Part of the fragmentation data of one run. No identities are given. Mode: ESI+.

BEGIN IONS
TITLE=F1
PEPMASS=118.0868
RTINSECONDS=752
116.9721 10
117.0809 5
117.9623 7
117.9829 23
118.0872 100
END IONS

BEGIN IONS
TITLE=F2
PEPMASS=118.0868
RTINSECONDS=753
76.9334 10
118.0867 100
END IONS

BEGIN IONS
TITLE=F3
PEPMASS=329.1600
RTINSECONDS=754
128.9536 15
135.0039 9
211.8873 14
215.0207 14
215.8897 10
217.8756 7
230.8962 9
240.8700 11
253.9053 10
263.8936 18
280.9151 13
281.8960 27
283.1198 13
283.1491 17
283.8996 12
284.8159 7
286.3208 14
286.9936 9
293.2451 10
305.9138 5
326.7923 5
327.3851 13
329.1565 100
END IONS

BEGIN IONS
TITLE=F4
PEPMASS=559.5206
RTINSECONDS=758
101.0712 1
135.9695 1
161.0730 1
184.0764 1
203.1270 1
269.2412 1
271.1049 1
288.0537 1
301.2202 1
383.3767 1
402.9095 2
405.3159 1
421.3177 1
427.7637 1
451.9724 1
452.8728 1
457.2824 1
495.2343 1
515.3129 2
517.3638 1
526.1053 1
535.3089 1
556.2390 1
556.3606 2
556.4202 1
557.5034 2
557.5437 1
559.5189 100
END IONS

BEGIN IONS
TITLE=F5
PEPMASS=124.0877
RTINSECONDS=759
83.0598 4
124.0869 100
END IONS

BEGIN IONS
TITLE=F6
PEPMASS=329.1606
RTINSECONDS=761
117.9557 4
119.9594 5
145.0992 7
159.9665 5
209.2615 7
222.8701 5
262.8951 7
263.8888 4
264.8940 5
270.9687 5
271.0971 5
283.1560 17
286.3114 3
305.9695 4
310.3146 9
326.3578 5
327.1816 6
329.1607 100
END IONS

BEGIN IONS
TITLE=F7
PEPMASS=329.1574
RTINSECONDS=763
125.0613 6
212.8764 6
217.8909 6
232.8955 8
240.8788 6
242.8691 6
248.8779 5
252.9100 5
262.8988 7
263.8973 16
264.8839 5
267.8924 9
272.2972 7
281.8934 8
282.2731 7
283.1250 3
283.1554 5
286.3228 8
286.9071 8
314.0877 6
327.0813 6
327.2324 7
329.1592 100
END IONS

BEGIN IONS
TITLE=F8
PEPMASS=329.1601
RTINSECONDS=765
107.9659 8
126.1209 7
214.0966 6
215.1267 5
222.8743 3
229.1810 4
230.8851 4
233.2312 9
240.8764 4
245.8870 5
251.2441 4
253.8845 5
258.8823 5
262.8922 5
263.8947 10
263.9886 7
264.8956 15
271.9230 4
277.1882 5
283.1382 6
284.1572 5
286.3065 6
293.0719 9
296.1508 5
306.9041 3
311.1473 8
327.3898 7
329.1641 100
END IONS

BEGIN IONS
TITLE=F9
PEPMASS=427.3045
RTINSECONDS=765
90.9762 5
117.0753 5
142.9816 4
165.0916 4
169.1077 4
177.0269 6
180.0107 5
184.8936 5
185.0175 4
193.0517 4
215.9617 4
217.0137 4
230.9389 5
254.1480 8
255.1590 4
259.0294 5
263.0390 6
269.0165 5
279.9761 4
306.9844 4
342.3131 4
384.9776 7
397.0339 4
403.3405 4
425.2163 8
425.2874 6
425.3291 6
427.3058 100
END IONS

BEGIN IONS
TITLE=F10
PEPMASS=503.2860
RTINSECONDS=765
88.0476 4
194.0114 4
197.0096 4
233.0176 5
235.1781 5
238.8895 4
243.2887 4
256.1641 5
260.2325 4
269.9527 4
329.0027 6
353.8943 3
385.1838 5
402.2065 3
411.2729 7
455.9945 7
457.2790 10
458.2915 4
477.8262 4
496.5258 3
500.2557 5
500.5118 5
500.7802 5
501.2393 6
501.3414 22
501.3889 6
501.4401 5
503.2830 100
END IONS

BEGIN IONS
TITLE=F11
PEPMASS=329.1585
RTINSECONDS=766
90.9658 4
98.9569 5
156.0254 9
158.9674 5
159.9718 10
190.0948 6
190.9014 7
217.8838 9
222.8633 9
229.8916 6
232.8791 8
235.8921 7
236.8821 8
245.1062 4
245.1511 6
258.8893 5
263.8941 6
271.2237 7
273.1714 8
283.1462 21
286.8867 8
292.1051 4
306.9141 4
311.2176 9
325.8403 7
327.2118 14
327.3175 8
329.1573 100
END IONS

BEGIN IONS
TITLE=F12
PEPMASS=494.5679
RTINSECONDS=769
114.1349 2
121.1045 2
153.9912 2
155.0952 3
163.0850 2
164.0346 1
182.9407 2
211.1964 2
223.1145 2
241.1986 1
249.1805 2
267.0391 3
302.2899 2
363.7872 2
419.6516 2
475.3791 2
479.0065 1
487.5657 2
491.2898 2
492.5200 1
492.8841 1
493.0037 2
494.5676 100
END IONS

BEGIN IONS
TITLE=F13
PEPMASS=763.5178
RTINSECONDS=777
101.0712 89
102.0755 4
102.1282 3
104.0722 1
125.0008 4
184.0746 100
185.0794 5
186.0783 1
760.5854 37
761.5890 20
763.5166 5
END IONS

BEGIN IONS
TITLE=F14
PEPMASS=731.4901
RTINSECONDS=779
86.0962 1
125.0017 2
184.0750 79
185.0784 5
186.0874 1
663.4416 2
685.4368 3
686.4415 79
687.3147 1
687.4440 100
687.5331 1
688.4485 14
689.4484 4
704.4669 1
705.4644 1
727.4672 3
727.9821 4
728.4692 5
728.9755 1
729.4847 1
731.4904 5
END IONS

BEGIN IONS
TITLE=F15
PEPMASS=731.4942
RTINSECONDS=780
125.0026 4
163.0504 1
184.0348 1
184.0749 90
185.0751 4
496.3331 1
607.3878 1
665.5103 4
666.5308 2
685.4391 2
686.3005 1
686.4421 81
687.3418 2
687.4441 100
687.6391 1
688.3606 2
688.4457 14
689.4370 2
705.4298 1
705.4763 2
727.4819 4
727.9837 3
728.3254 1
728.4786 4
728.5436 1
728.9851 3
729.4628 1
729.5348 1
END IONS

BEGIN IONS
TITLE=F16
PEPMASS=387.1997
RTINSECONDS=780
98.0679 5
180.0823 7
224.9821 5
298.2416 3
313.2160 6
323.9576 3
341.2021 5
385.1717 3
385.2125 4
385.2562 61
387.1987 100
END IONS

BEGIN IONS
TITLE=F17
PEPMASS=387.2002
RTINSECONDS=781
80.9472 6
106.9664 7
341.1949 17
361.9291 10
371.0527 8
384.9689 4
385.1061 7
385.2095 6
385.2577 21
385.3002 11
387.2031 100
END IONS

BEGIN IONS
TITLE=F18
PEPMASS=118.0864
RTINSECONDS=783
116.9723 10
117.0469 5
117.0629 11
117.9823 11
118.0868 100
118.1249 6
END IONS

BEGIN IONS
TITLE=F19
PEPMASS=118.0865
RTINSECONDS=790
112.9547 4
118.0865 100
END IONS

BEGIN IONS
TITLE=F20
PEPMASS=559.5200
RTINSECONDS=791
87.0421 1
107.9621 1
117.0739 1
157.1258 1
168.0738 1
177.1218 1
203.1254 1
280.9282 1
283.0650 1
284.8110 1
299.3226 1
310.3115 1
379.8928 1
390.0644 1
402.3375 1
496.4916 1
515.2451 1
515.3136 2
516.3267 1
534.9945 1
546.6140 1
556.3881 1
556.4413 1
556.5154 1
557.0004 1
557.3788 1
557.5688 2
559.5197 100
END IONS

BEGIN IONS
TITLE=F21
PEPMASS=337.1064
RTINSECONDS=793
87.0437 9
123.0532 10
134.9857 8
179.0685 4
179.0973 7
193.0874 5
203.0282 8
204.0016 10
252.1928 11
263.0652 6
279.1138 9
294.9792 8
322.3525 7
335.1969 6
335.2144 6
337.1093 100
END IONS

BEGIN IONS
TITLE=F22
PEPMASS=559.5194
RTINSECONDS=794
117.9634 2
197.0578 1
203.1331 1
223.0601 1
249.0748 1
264.1824 1
283.2738 1
487.4426 1
498.4064 1
503.5352 1
508.8788 1
511.2077 1
511.5217 1
515.3187 2
516.3184 1
516.9603 1
521.9160 1
528.4431 1
537.5724 1
537.9833 1
542.6554 1
549.8234 1
556.3781 1
557.5447 1
557.6729 1
559.5184 100
END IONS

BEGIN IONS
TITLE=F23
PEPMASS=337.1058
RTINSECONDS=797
149.1319 14
151.1067 18
161.0817 14
265.1120 14
270.9773 5
295.0323 17
330.9527 8
333.9865 6
335.2166 44
335.2574 8
337.1103 100
END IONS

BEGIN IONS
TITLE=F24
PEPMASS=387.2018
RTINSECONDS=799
80.9440 2
133.9781 5
135.0131 4
147.1236 5
189.0097 5
198.0980 6
216.0241 5
224.2198 6
298.0621 4
320.9969 4
321.1323 6
341.1899 3
366.9982 4
380.9742 3
385.2591 54
387.2018 100
END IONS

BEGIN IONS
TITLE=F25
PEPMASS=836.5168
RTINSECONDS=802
86.0970 3
124.9366 2
125.0020 2
167.9831 10
184.0746 100
234.1826 3
329.2419 3
373.2121 7
443.2536 2
465.2330 4
466.2346 2
487.2294 4
508.2853 3
509.2068 7
510.2085 3
552.2500 7
599.5120 2
628.5505 3
649.5222 7
650.5355 2
651.5349 6
774.5103 2
782.5652 3
832.4625 2
832.5886 32
833.5923 31
834.5870 7
836.5209 96
END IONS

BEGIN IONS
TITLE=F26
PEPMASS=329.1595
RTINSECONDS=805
90.9774 9
135.0061 6
149.0475 6
159.0841 6
159.9649 7
174.9942 5
199.0088 6
217.8858 7
222.8675 7
245.8836 6
258.8838 5
259.1909 7
259.8853 5
271.9182 6
295.1944 8
327.2502 8
329.1607 100
END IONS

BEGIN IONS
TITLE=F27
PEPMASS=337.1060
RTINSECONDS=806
90.9724 5
115.9716 7
134.0153 6
190.9067 7
277.1775 5
279.1638 5
302.8065 7
319.2383 5
326.7515 10
335.2053 15
337.1057 100
END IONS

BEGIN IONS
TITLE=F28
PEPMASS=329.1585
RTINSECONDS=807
90.9789 10
135.0027 3
149.0623 7
158.9742 6
211.0964 4
220.8840 3
222.1616 6
232.8714 5
238.8892 4
246.9107 4
253.8593 5
255.9125 2
261.8947 4
262.8872 8
263.8979 5
271.1089 2
279.7054 5
280.2272 3
280.9012 4
283.8945 2
286.3116 5
286.9075 6
286.9883 3
295.1880 5
308.9528 4
313.1684 6
327.3323 4
329.1589 100
END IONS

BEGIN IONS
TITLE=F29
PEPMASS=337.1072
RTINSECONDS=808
133.1001 6
135.0058 3
140.0764 6
157.1163 3
181.1020 5
202.8673 2
215.2582 5
229.7646 6
294.1568 5
335.1274 5
335.1865 6
335.2164 5
335.3167 7
337.1052 100
END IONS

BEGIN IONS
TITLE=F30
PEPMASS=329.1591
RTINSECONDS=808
90.9783 7
162.9119 8
173.0739 9
212.8752 5
222.8606 7
235.8978 14
245.8802 5
261.8988 9
263.8816 22
264.2388 9
281.8928 7
283.1474 6
287.9001 7
288.3198 7
306.9832 6
327.1398 7
327.1851 13
327.2520 6
329.1596 100
END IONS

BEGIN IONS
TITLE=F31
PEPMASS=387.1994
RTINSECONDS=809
90.9772 5
115.9675 4
185.1073 9
207.0097 4
262.1682 5
269.0751 4
283.1547 4
287.1494 4
289.6836 4
300.2061 4
313.1972 10
341.2087 10
345.1871 2
385.0519 4
385.2579 35
385.2898 19
385.3882 4
387.2039 100
END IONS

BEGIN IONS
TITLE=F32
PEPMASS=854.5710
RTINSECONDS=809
86.0962 18
146.9821 12
184.0741 22
208.0004 9
305.9770 7
469.2365 8
649.5197 7
671.4913 26
672.4995 17
673.4945 9
691.5303 8
692.5408 7
723.4919 10
723.5231 9
724.5073 14
782.5706 32
783.5697 41
784.5647 18
790.5282 10
794.5125 12
795.4927 21
796.0112 8
796.5161 14
850.5583 15
851.5350 80
851.8857 8
852.5438 36
854.5646 100
END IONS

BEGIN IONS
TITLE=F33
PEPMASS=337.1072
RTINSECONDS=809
80.9510 9
141.1635 7
167.0880 5
179.0855 5
210.1189 6
268.8433 7
279.3152 7
294.2100 6
335.2225 18
335.2980 7
337.1062 100
END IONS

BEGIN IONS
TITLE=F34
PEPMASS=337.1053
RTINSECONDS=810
119.9614 11
123.0381 8
135.0013 10
167.9258 9
226.9568 7
230.0147 9
263.1674 10
267.0808 5
319.2564 11
335.2198 9
337.1064 100
END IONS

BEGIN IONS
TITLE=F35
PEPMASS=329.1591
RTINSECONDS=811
135.0037 11
158.9159 5
158.9646 9
160.9746 6
173.8957 11
210.8869 5
232.8713 5
235.8977 5
245.8901 6
261.1132 6
262.8960 6
263.8882 23
264.8911 5
265.8804 7
269.9080 6
271.0439 9
280.8772 9
280.9055 9
281.8970 9
283.1510 10
284.1542 6
286.9050 5
288.9778 6
289.1496 6
293.2121 7
304.8854 6
310.0291 9
329.1608 100
END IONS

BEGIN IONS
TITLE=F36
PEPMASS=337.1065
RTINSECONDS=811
117.9638 5
127.0764 12
194.1016 10
200.8662 9
212.2011 9
251.0959 11
270.9860 12
319.2504 10
319.2885 8
335.2090 7
335.3128 8
337.1042 100
END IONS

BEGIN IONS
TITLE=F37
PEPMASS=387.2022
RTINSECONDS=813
90.9755 10
150.9482 4
216.1343 6
216.9301 6
217.1214 5
273.0237 4
277.0766 5
339.0282 3
341.1875 5
382.8831 6
385.1261 5
385.2003 7
385.2555 57
387.2024 100
END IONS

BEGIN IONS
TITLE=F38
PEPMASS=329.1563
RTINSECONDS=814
90.9743 15
97.1016 7
158.9548 9
162.0107 5
213.8866 5
227.0717 15
229.8975 7
235.1502 6
235.8947 12
245.8751 4
260.9499 6
263.0891 6
263.8939 17
264.8883 7
281.9051 10
283.1443 12
284.1359 5
286.3150 5
289.1360 7
290.2499 5
306.0010 10
325.0645 6
325.9691 4
327.1525 8
327.1903 5
329.1590 100
END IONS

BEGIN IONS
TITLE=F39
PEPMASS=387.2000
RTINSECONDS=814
80.9469 3
82.9435 2
133.9743 7
210.8943 6
213.2730 3
218.1545 4
218.9204 6
229.0274 5
322.3229 5
340.2548 6
341.1919 11
344.0325 5
359.2085 4
384.6868 5
385.1653 5
385.2511 20
385.3011 10
387.1976 100
END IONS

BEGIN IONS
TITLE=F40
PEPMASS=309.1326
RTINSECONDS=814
115.0540 12
178.1380 8
194.0993 8
209.1185 10
234.1592 8
264.2337 8
288.1111 9
293.1941 7
309.1330 100
END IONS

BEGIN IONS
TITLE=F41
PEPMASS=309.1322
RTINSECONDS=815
82.9452 21
123.1160 9
139.9484 7
168.1866 7
253.8687 11
261.9816 10
280.1286 9
307.2464 8
309.1313 100
END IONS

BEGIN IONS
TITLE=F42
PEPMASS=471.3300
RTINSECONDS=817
115.9662 4
141.1606 3
158.9879 3
161.0208 4
199.0213 5
216.9309 5
317.8454 3
339.1488 3
343.9488 2
366.3985 3
424.7452 4
428.9994 3
430.9605 3
440.8605 3
447.0084 4
449.0160 3
451.9926 3
468.2277 4
468.2698 4
468.2931 3
468.3517 3
468.4411 2
468.5104 9
469.3145 8
469.3642 5
469.4478 3
469.4955 2
471.3326 100
END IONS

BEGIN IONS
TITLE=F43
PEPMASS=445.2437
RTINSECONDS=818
104.9405 5
154.1183 4
172.0972 4
202.0159 4
225.1072 5
226.9541 4
273.9737 3
277.2176 4
309.1307 4
316.9691 4
354.1879 4
376.9361 3
379.0024 4
399.2471 12
400.2325 2
401.7210 3
404.2182 4
404.9883 4
425.7385 4
443.0400 4
443.2031 4
443.2921 16
445.2462 100
END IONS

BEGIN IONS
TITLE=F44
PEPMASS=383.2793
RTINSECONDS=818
82.9459 8
87.0363 8
133.9727 6
188.0444 6
216.9241 11
220.0881 5
247.0600 7
257.0748 5
297.2470 11
303.3146 3
314.0038 8
317.1206 4
323.1902 5
336.9268 5
341.1909 8
381.1995 7
381.2927 6
383.2773 100
END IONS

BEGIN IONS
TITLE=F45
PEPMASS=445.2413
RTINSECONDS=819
82.9448 5
133.0889 5
140.0706 6
147.1190 5
167.0659 5
183.1187 4
184.0651 6
193.1176 4
213.9417 4
217.0388 4
217.9484 4
230.9429 4
238.9068 3
256.0682 3
261.1151 4
288.9695 4
299.1432 4
308.9554 4
329.0682 4
341.1902 4
379.2368 4
399.2436 17
400.2220 5
403.0082 4
420.1870 5
443.2135 15
443.2921 16
445.2428 100
END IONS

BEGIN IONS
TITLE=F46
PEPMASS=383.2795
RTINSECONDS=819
87.0469 7
104.9724 9
149.0499 9
154.9891 10
216.9237 6
218.9002 11
261.1788 7
265.1771 6
272.9754 5
295.1484 6
338.3513 8
339.3566 5
341.1929 10
355.0469 4
362.0005 7
381.3350 6
383.2773 100
END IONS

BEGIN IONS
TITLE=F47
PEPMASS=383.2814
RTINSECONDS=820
99.1164 8
143.1061 5
160.0347 7
175.0462 10
216.9301 10
218.9214 9
297.7935 5
303.3210 5
314.1647 5
338.3466 5
341.1966 10
381.1129 5
381.1618 5
381.2941 5
381.3305 9
383.2776 100
END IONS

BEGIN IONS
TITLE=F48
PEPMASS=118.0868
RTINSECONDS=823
94.9442 10
118.0863 100
END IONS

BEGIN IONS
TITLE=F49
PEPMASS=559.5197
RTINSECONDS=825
87.0425 1
132.9838 1
145.0252 2
151.9809 1
158.0404 1
159.0161 2
226.9579 1
323.2302 2
333.0573 2
346.9112 1
370.3648 2
388.9402 1
411.2526 1
429.2617 1
436.1917 2
446.7189 1
473.2796 1
483.4937 1
501.2585 1
513.5540 2
514.7948 2
515.3172 2
516.4346 1
522.5575 2
534.3652 1
555.1183 1
557.4005 1
559.5179 100
END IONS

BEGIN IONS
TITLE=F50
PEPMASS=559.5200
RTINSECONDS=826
87.0460 1
132.9940 1
140.9709 1
145.0844 2
160.9786 1
189.0208 1
203.1362 2
226.9602 3
235.2107 1
253.1419 2
296.9052 1
306.8810 2
327.1732 2
329.1619 1
330.0430 1
338.2269 1
342.7788 1
395.0528 1
396.1613 1
416.3435 2
513.4016 1
552.5466 1
555.7773 1
556.3710 1
556.3994 1
556.4545 1
557.2851 1
559.5180 100
END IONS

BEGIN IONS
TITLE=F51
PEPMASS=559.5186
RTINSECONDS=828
87.0445 1
111.0637 2
127.1127 1
135.0012 1
136.1818 2
158.9553 1
203.1271 1
226.9564 4
241.1053 2
242.2788 1
245.0746 1
256.9079 2
261.1691 1
308.8839 1
321.9236 1
326.3412 1
351.0043 1
415.2500 1
469.2764 2
496.9295 1
524.3199 1
528.1032 3
528.7678 1
556.3489 2
556.3907 2
557.0301 1
557.3751 2
559.5192 100
END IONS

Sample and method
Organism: Mus musculus
MS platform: maXis
Material: fetal brain
Treatment: poly I:C, Streptococcus
Dataset: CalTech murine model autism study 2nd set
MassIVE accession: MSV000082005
